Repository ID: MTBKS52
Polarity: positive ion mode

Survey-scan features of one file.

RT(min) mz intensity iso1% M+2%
8.92 142.983 8.0e0 - -
8.93 140.998 1.1e1 - -
8.93 112.516 6.9e0 - -
8.94 100.512 2.0e1 - -
8.95 155.004 3.9e1 - -
8.95 186.962 3.9e1 - -
8.96 182.982 3.8e1 - -
8.96 117.968 8.1e0 - -
8.96 155.997 8.1e0 - -
8.97 100.509 2.5e1 - -
8.97 139.995 1.6e1 - -
8.97 114.969 1.1e1 - -
8.99 488.259 1.3e1 - -
9.00 323.046 5.1e0 - -
9.01 267.127 3.2e1 - -
9.01 790.358 1.0e1 - -
9.01 404.213 3.8e1 - -
9.01 141.000 1.1e1 - -
9.02 121.069 3.7e1 - -
9.02 156.965 6.1e0 - -
9.03 125.970 7.7e0 - -
9.04 486.105 2.0e1 - -
9.04 410.171 1.9e1 - -
9.04 142.971 1.3e1 - -
9.05 474.254 4.7e1 - -
9.05 419.228 4.1e1 - -
9.05 111.524 1.6e1 - -
9.06 155.004 3.3e1 - -
9.06 100.509 2.5e1 - -
9.06 158.002 1.0e1 - -
9.06 795.333 9.1e0 - -
9.07 201.014 3.5e1 - -
9.07 466.229 3.7e1 - -
9.08 112.519 1.1e1 - -
9.09 102.094 2.5e1 - -
9.09 221.052 6.1e0 - -
9.10 101.071 9.8e0 - -
9.11 389.195 1.8e1 - -
9.11 127.040 8.1e0 - -
9.12 489.101 7.1e0 - -
9.12 101.076 8.1e0 - -
9.12 130.012 7.1e0 - -
9.13 433.242 2.0e1 - -
9.13 131.978 5.1e0 - -
9.13 145.930 5.1e0 - -
9.14 186.964 3.4e1 - -
9.14 137.987 1.0e1 - -
9.15 115.968 2.2e1 - -
9.15 165.992 8.5e0 - -
9.16 488.282 1.1e1 - -
9.16 242.880 8.1e0 - -
9.16 262.867 7.1e0 - -
9.17 113.020 9.8e0 - -
9.18 105.073 3.0e1 - -
9.18 139.993 2.5e1 - -
9.19 201.008 3.4e1 - -
9.19 143.966 2.0e1 - -
9.19 126.957 6.1e0 - -
9.20 241.891 2.7e1 - -
9.21 182.986 4.6e1 - -
9.22 130.970 4.5e1 - -
9.22 410.176 1.7e1 - -
9.22 267.119 1.7e1 - -
9.22 114.970 1.0e1 - -
9.22 101.510 5.4e0 - -
9.23 487.109 6.1e0 - -
9.23 140.997 8.6e0 - -
9.24 111.987 2.0e1 - -
9.24 159.973 1.2e1 - -
9.25 121.067 2.3e1 - -
9.25 236.944 1.0e1 - -
9.26 419.232 2.5e1 - -
9.26 149.960 1.1e1 - -
9.26 112.521 8.8e0 - -
9.27 474.255 4.7e1 - -
9.27 467.231 9.3e0 - -
9.27 275.202 7.1e0 - -
9.28 130.008 8.1e0 - -
9.28 138.983 7.1e0 - -
9.28 124.960 6.1e0 - -
9.28 180.985 5.1e0 - -
9.29 115.966 2.3e1 - -
9.30 102.094 2.2e1 - -
9.32 111.522 1.8e1 - -
9.34 158.005 8.1e0 - -
9.34 113.021 1.2e1 - -
9.34 303.895 9.7e0 - -
9.34 101.508 5.1e0 - -
9.38 117.968 1.0e1 - -
9.38 172.000 9.3e0 - -
9.38 110.522 7.1e0 - -
9.39 182.983 3.5e1 - -
9.39 112.516 9.1e0 - -
9.40 143.965 2.0e1 - -
9.40 223.997 1.0e1 - -
9.40 101.012 5.1e0 - -
9.42 154.999 3.4e1 - -
9.42 114.971 8.1e0 - -
9.42 101.069 7.8e0 - -
9.43 102.096 1.9e1 - -
9.43 140.959 8.3e0 - -
9.44 186.962 4.1e1 - -
9.44 112.521 1.2e1 - -
9.45 100.511 2.7e1 - -
9.45 184.989 2.0e1 - -
9.45 182.987 3.7e1 - -
9.45 165.985 1.4e1 - -
9.45 126.959 6.1e0 - -
9.46 129.966 5.1e0 - -
9.46 102.129 5.1e0 - -
9.47 176.978 5.1e0 - -
9.49 171.996 1.2e1 - -
9.50 101.075 9.0e0 - -
9.51 111.984 2.2e1 - -
9.52 303.895 1.1e1 - -
9.55 115.969 2.1e1 - -
9.55 102.092 1.6e1 - -
9.55 149.959 9.1e0 - -
9.56 169.980 1.4e1 - -
9.58 101.073 7.1e0 - -
9.58 199.006 5.1e0 - -
9.60 256.921 5.1e0 - -
9.60 102.504 5.1e0 - -
9.61 303.887 1.1e1 - -
9.61 201.013 3.1e1 - -
9.61 140.996 1.4e1 - -
9.62 275.897 6.1e0 - -
9.63 182.987 4.0e1 15 -
9.63 130.973 3.6e1 - -
9.63 112.520 1.2e1 - -
9.64 102.095 2.0e1 - -
9.64 172.001 1.0e1 - -
9.64 153.987 7.1e0 - -
9.65 184.992 1.7e1 - -
9.66 258.888 1.1e1 - -
9.67 113.021 1.2e1 - -
9.67 110.021 3.7e1 - -
9.67 241.893 2.1e1 - -
9.67 114.971 7.1e0 - -
9.67 130.008 5.1e0 - -
9.71 111.981 2.6e1 - -
9.72 115.968 2.0e1 - -
9.72 169.980 1.4e1 - -
9.72 128.955 4.4e1 - -
9.72 143.964 2.3e1 - -
9.72 185.991 1.6e1 - -
9.73 194.123 6.1e0 - -
9.73 101.009 5.1e0 - -
9.74 182.992 3.6e1 - -
9.75 100.009 8.1e0 - -
9.76 137.967 8.1e0 - -
9.76 303.885 8.1e0 - -
9.76 101.067 6.1e0 - -
9.76 107.076 5.1e0 - -
9.77 102.035 6.1e0 - -
9.78 110.522 6.1e0 - -
9.78 159.969 1.0e1 - -
9.78 100.016 9.1e0 - -
9.78 144.986 5.3e0 - -
9.79 101.512 7.1e0 - -
9.81 111.524 2.1e1 - -
9.81 102.092 1.8e1 - -
9.81 138.975 5.2e0 - -
9.82 130.972 3.9e1 - -
9.82 184.988 3.4e1 - -
9.82 241.889 2.2e1 - -
9.82 153.010 5.1e0 - -
9.83 156.973 1.2e1 - -
9.83 143.967 2.0e1 - -
9.85 115.964 1.9e1 - -
9.85 169.985 1.7e1 - -
9.86 176.987 5.1e0 - -
9.87 185.989 1.3e1 - -
9.87 171.997 1.2e1 - -
9.89 142.969 1.2e1 - -
9.89 140.954 5.1e0 - -
9.89 182.990 4.7e1 - -
9.90 110.526 5.1e0 - -
9.94 154.999 4.2e1 - -
9.95 415.219 2.2e1 - -
9.96 158.007 1.1e1 - -
9.99 101.507 7.1e0 - -
10.00 111.987 1.8e1 - -
10.00 100.015 8.8e0 - -
10.00 147.971 7.1e0 - -
10.00 169.984 1.6e1 - -
10.01 101.514 6.1e0 - -
10.02 114.972 8.9e0 - -
10.03 165.989 1.3e1 - -
10.05 143.965 2.1e1 - -
10.05 115.969 1.9e1 - -
10.05 176.974 5.1e0 - -
10.05 113.018 1.6e1 - -
10.06 313.898 6.1e0 - -
10.07 101.062 7.6e0 - -
10.07 171.989 5.1e0 - -
10.07 114.020 5.1e0 - -
10.08 130.013 8.1e0 - -
10.09 185.995 1.1e1 - -
10.09 112.969 1.0e1 - -
10.09 117.966 8.1e0 - -
10.10 186.966 3.5e1 - -
10.10 111.523 2.4e1 - -
10.10 169.981 1.4e1 - -
10.10 141.002 1.1e1 - -
10.12 110.524 7.1e0 - -
10.13 155.003 3.6e1 - -
10.13 143.961 2.0e1 - -
10.14 135.121 1.2e1 - -
10.14 100.010 8.1e0 - -
10.15 139.992 3.3e1 - -
10.15 346.301 1.8e1 - -
10.15 354.279 1.1e1 - -
10.16 659.371 2.1e1 - -
10.16 367.144 1.6e1 - -
10.16 145.958 1.1e1 - -
10.17 143.965 2.2e1 - -
10.18 337.240 1.7e1 - -
10.18 112.522 1.4e1 - -
10.18 137.992 5.1e0 - -
10.19 186.959 3.9e1 - -
10.20 130.969 2.8e1 - -
10.20 497.316 2.2e1 - -
10.20 241.888 2.2e1 - -
10.20 366.158 1.2e1 - -
10.20 159.969 1.1e1 - -
10.21 153.990 7.1e0 - -
10.21 100.015 6.1e0 - -
10.22 110.020 4.2e1 - -
10.22 109.522 5.1e0 - -
10.22 100.511 3.4e1 - -
10.22 184.987 2.5e1 - -
10.23 111.521 2.3e1 - -
10.24 201.011 3.6e1 17 -
10.24 111.983 2.3e1 - -
10.24 694.408 2.3e1 - -
10.25 353.280 4.4e1 - -
10.25 128.957 4.1e1 - -
10.25 142.993 1.0e1 - -
10.26 659.364 2.0e1 - -
10.27 381.261 1.3e1 - -
10.27 130.972 3.6e1 - -
10.27 101.072 5.1e0 - -
10.29 143.962 2.0e1 - -
10.29 102.093 1.6e1 - -
10.29 360.327 5.1e0 - -
10.30 112.965 1.0e1 - -
10.30 521.304 8.1e0 - -
10.31 516.329 9.1e0 - -
10.32 241.891 2.4e1 - -
10.32 141.000 1.3e1 - -
10.33 130.969 3.5e1 - -
10.34 367.147 1.2e1 - -
10.34 185.990 1.1e1 - -
10.35 128.954 4.3e1 - -
10.35 100.011 7.1e0 - -
10.36 346.298 1.3e1 - -
10.36 245.883 5.1e0 - -
10.37 337.241 1.1e1 - -
10.37 149.955 5.1e0 - -
10.38 114.967 1.0e1 - -
10.38 125.970 7.7e0 - -
10.38 154.997 3.3e1 - -
10.38 390.333 1.7e1 - -
10.38 112.517 1.1e1 - -
10.39 112.522 1.6e1 - -
10.41 139.990 3.7e1 - -
10.41 111.987 1.7e1 - -
10.41 381.276 1.0e1 - -
10.41 100.017 8.1e0 - -
10.42 390.325 1.2e1 - -
10.42 181.122 5.1e0 - -
10.43 335.265 3.4e1 - -
10.43 497.310 2.1e1 - -
10.43 184.989 2.0e1 - -
10.43 498.319 1.1e1 - -
10.43 258.897 1.0e1 - -
10.43 360.321 8.1e0 - -
10.43 110.522 7.1e0 - -
10.44 130.971 3.3e1 - -
10.45 367.148 2.3e1 - -
10.47 366.154 1.1e1 - -
10.48 186.969 3.8e1 - -
10.48 110.022 3.6e1 - -
10.48 143.963 2.4e1 - -
10.48 569.241 8.1e0 - -
10.49 497.318 2.6e1 - -
10.49 113.019 1.6e1 - -
10.49 243.893 9.1e0 - -
10.49 138.976 6.1e0 - -
10.49 130.013 5.1e0 - -
10.51 695.415 1.3e1 - -
10.51 366.150 1.2e1 - -
10.51 117.963 1.0e1 - -
10.52 261.226 1.8e1 - -
10.52 165.989 9.1e0 - -
10.52 101.506 8.1e0 - -
10.52 144.982 7.1e0 - -
10.53 100.513 2.8e1 - -
10.54 367.154 2.4e1 - -
10.54 112.520 1.5e1 - -
10.54 478.280 1.1e1 - -
10.54 112.963 1.1e1 - -
10.55 241.890 2.0e1 - -
10.55 114.974 6.1e0 - -
10.56 109.026 5.1e0 - -
10.58 477.285 4.1e1 - -
10.58 102.508 5.1e0 - -
10.59 139.991 3.7e1 - -
10.59 335.267 2.3e1 - -
10.60 115.968 2.9e1 - -
10.60 169.984 1.7e1 - -
10.60 156.992 1.1e1 - -
10.60 143.962 2.8e1 - -
10.60 492.279 2.4e1 - -
10.61 100.509 3.2e1 - -
10.62 112.519 1.3e1 - -
10.65 184.989 2.4e1 - -
10.66 130.968 2.8e1 - -
10.66 111.983 1.7e1 - -
10.66 112.970 1.2e1 - -
10.67 261.228 1.0e1 - -
10.67 157.997 1.0e1 - -
10.67 149.023 6.1e0 - -
10.67 101.512 6.1e0 - -
10.67 367.658 6.1e0 - -
10.69 127.977 7.1e0 - -
10.70 113.019 1.6e1 - -
10.70 130.012 6.1e0 - -
10.71 731.305 1.2e1 - -
10.71 153.980 9.5e0 - -
10.72 139.994 3.7e1 - -
10.73 201.013 3.3e1 - -
10.74 145.955 1.1e1 - -
10.75 112.522 1.6e1 - -
10.76 694.399 2.2e1 - -
10.76 241.888 2.0e1 - -
10.76 142.964 1.1e1 - -
10.76 124.962 7.1e0 - -
10.76 111.981 1.2e1 - -
10.77 182.986 4.5e1 - -
10.77 139.991 2.8e1 - -
10.77 577.275 2.0e1 - -
10.77 159.975 1.1e1 - -
10.78 111.988 1.2e1 - -
10.78 196.001 5.1e0 - -
10.79 130.008 5.1e0 - -
10.80 128.956 3.2e1 - -
10.80 101.016 6.1e0 - -
10.80 125.978 5.1e0 - -
10.83 147.951 5.1e0 - -
10.84 110.020 3.7e1 - -
10.84 520.355 1.1e1 - -
10.86 139.988 3.2e1 - -
10.87 113.019 2.1e1 - -
10.87 112.118 5.1e0 - -
10.87 130.971 2.8e1 - -
10.87 145.962 1.4e1 - -
10.87 109.025 6.1e0 - -
10.88 128.953 2.9e1 - -
10.88 101.070 1.0e1 - -
10.89 139.993 3.6e1 - -
10.89 617.248 7.1e0 - -
10.90 128.958 2.9e1 - -
10.90 202.022 5.1e0 - -
10.91 154.997 3.7e1 - -
10.91 101.508 5.1e0 - -
10.92 100.016 1.2e1 - -
10.94 186.970 4.2e1 - -
10.94 111.523 2.7e1 - -
10.94 488.248 9.1e0 - -
10.94 142.992 6.9e0 - -
10.94 109.519 5.1e0 - -
10.94 102.132 5.1e0 - -
10.95 167.992 6.1e0 - -
10.97 182.985 4.3e1 - -
10.97 101.077 8.1e0 - -
10.97 139.023 5.0e0 - -
10.98 505.267 4.3e1 - -
10.98 113.016 1.3e1 - -
10.98 156.965 6.1e0 - -
10.99 151.984 5.1e0 - -
11.00 559.168 1.7e1 - -
11.02 186.966 3.2e1 - -
11.02 155.004 2.1e1 - -
11.03 505.255 3.1e1 - -
11.03 112.517 1.8e1 - -
11.03 159.980 1.0e1 - -
11.04 141.002 1.3e1 - -
11.04 334.249 3.8e1 - -
11.04 184.987 2.7e1 - -
11.05 527.230 1.5e1 - -
11.05 185.991 1.2e1 - -
11.05 256.928 5.1e0 - -
11.06 139.989 3.4e1 - -
11.07 487.245 2.3e1 - -
11.07 596.297 1.2e1 - -
11.07 130.012 5.1e0 - -
11.08 479.297 4.1e1 - -
11.08 115.971 2.6e1 - -
